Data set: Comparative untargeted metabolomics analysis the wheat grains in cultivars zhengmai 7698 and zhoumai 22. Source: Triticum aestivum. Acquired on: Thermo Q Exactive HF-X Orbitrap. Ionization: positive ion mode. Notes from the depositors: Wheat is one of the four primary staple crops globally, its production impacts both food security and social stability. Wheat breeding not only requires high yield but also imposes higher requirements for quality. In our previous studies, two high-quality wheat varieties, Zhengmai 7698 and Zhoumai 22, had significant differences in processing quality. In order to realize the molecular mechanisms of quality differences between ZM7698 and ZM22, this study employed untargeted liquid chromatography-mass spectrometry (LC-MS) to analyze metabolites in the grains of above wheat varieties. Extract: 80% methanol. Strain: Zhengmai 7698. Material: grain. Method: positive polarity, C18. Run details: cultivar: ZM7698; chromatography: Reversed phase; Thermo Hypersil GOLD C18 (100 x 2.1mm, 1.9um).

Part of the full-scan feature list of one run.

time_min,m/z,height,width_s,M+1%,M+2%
10.83,495.2996,2.2e7,5,34,-
10.83,977.5808,4.9e6,6,67,-
10.83,437.1926,4.9e6,23,-,-
10.83,451.3550,3.6e6,9,-,-
10.84,413.3051,1.1e7,5,33,-
10.84,435.3228,9.1e6,9,-,-
10.84,619.5300,8.6e6,14,-,-
10.84,805.4511,6.6e6,6,48,-
10.84,353.2431,4.3e6,4,-,-
10.85,792.5957,2.2e7,10,-,-
10.85,617.4750,1.1e7,5,35,-
10.85,593.5150,6.1e6,9,40,-
10.85,730.3519,6.0e6,10,39,-
10.85,994.7388,5.0e6,13,76,-
10.86,657.5057,1.6e7,10,43,-
10.86,463.3545,5.7e6,5,-,-
10.86,830.5536,5.6e6,20,-,-
10.86,947.6935,4.9e6,30,-,-
10.86,441.3726,3.8e6,5,-,-
10.86,907.6994,3.7e6,20,-,-
10.86,833.5383,3.6e6,10,67,-
10.87,430.9137,2.2e7,39,-,-
10.87,647.1654,1.6e7,6,59,39
10.87,407.3131,1.1e7,5,25,-
10.87,317.2451,9.3e6,5,-,-
10.87,683.4835,7.9e6,10,46,-
10.87,693.4546,6.4e6,5,45,-
10.87,608.4207,5.2e6,6,37,-
10.87,620.5310,4.5e6,12,-,-
10.87,642.2108,4.0e6,5,-,-
10.88,631.4684,2.5e7,8,44,15
10.88,643.4552,1.4e7,10,42,-
10.88,481.3655,3.7e6,6,-,-
10.89,610.5404,2.6e7,8,40,9
10.89,1208.0025,1.2e7,8,87,35
10.89,793.5990,1.1e7,12,33,-
10.89,451.3182,8.8e6,5,29,-
10.89,691.5099,4.4e6,9,-,-
10.89,409.3286,4.3e6,5,-,-
10.89,819.5366,4.1e6,8,53,-
10.90,861.5111,8.1e6,6,56,-
10.90,465.3708,3.6e6,8,-,-
10.90,615.4185,3.5e6,5,-,-
10.91,501.3550,7.4e6,6,32,-
10.92,671.4850,2.5e7,5,43,11
10.92,485.3603,1.1e7,12,-,-
10.92,566.8882,1.0e7,31,-,-
10.92,634.8757,8.5e6,31,-,-
10.93,362.9259,1.7e7,42,-,-
10.93,702.8630,9.3e6,30,-,-
10.93,669.4694,8.2e6,12,41,-
10.93,424.8967,5.8e6,38,-,-
10.93,949.7091,5.2e6,34,-,-
10.93,1275.9274,4.8e6,8,-,-
10.93,537.4115,4.0e6,4,-,-
10.93,469.3659,3.4e6,14,-,-
10.94,798.5617,1.2e7,10,48,-
10.94,423.3253,6.7e6,4,-,-
10.94,952.7290,5.4e6,23,-,-
10.95,703.4536,2.1e7,6,48,15
10.95,601.4799,1.7e7,12,45,-
10.95,336.3258,9.9e6,6,26,-
10.95,298.3104,7.0e6,5,-,-
10.95,1232.0022,6.1e6,6,73,37
10.95,320.2923,5.0e6,5,-,-
10.95,185.0421,3.8e6,50,-,-
10.96,158.9640,2.3e7,39,-,-
10.96,568.4271,1.2e7,5,59,-
10.96,494.5656,9.9e6,5,43,-
10.96,680.4801,9.3e6,8,54,-
10.96,1125.7642,8.8e6,5,67,-
10.96,1276.9304,4.3e6,5,-,-
10.96,966.7043,3.6e6,23,-,-
10.97,359.2918,2.2e7,5,24,-
10.97,551.3281,1.7e7,8,46,-
10.97,495.2655,8.8e6,8,40,-
10.97,1055.7439,8.4e6,11,63,-
10.97,670.4112,8.0e6,9,-,-
10.97,551.4245,7.5e6,5,42,-
10.97,981.6968,4.1e6,29,65,-
10.97,461.4348,3.6e6,10,-,-
10.97,1021.7448,3.6e6,3,64,-
10.97,319.2994,3.6e6,5,-,-
10.97,1056.4355,3.3e6,10,65,-
10.98,753.4224,1.9e7,9,51,16
10.98,1325.8997,7.8e6,6,87,48
10.98,708.5137,6.6e6,7,43,-
10.98,639.4455,3.8e6,6,-,-
10.98,1466.0100,3.4e6,6,-,-
10.99,852.4731,1.5e7,9,43,14
10.99,498.9011,1.3e7,33,-,-
10.99,1342.9268,7.5e6,7,106,46
10.99,777.5449,7.1e6,11,-,-
10.99,149.8726,5.9e6,8,-,-
10.99,389.7379,5.8e6,9,-,-
10.99,221.5935,4.4e6,10,-,-
10.99,686.4937,4.3e6,5,-,-
10.99,383.2296,3.4e6,9,-,-
11.00,666.4633,9.0e6,10,-,-
11.00,149.7611,5.8e6,8,-,-
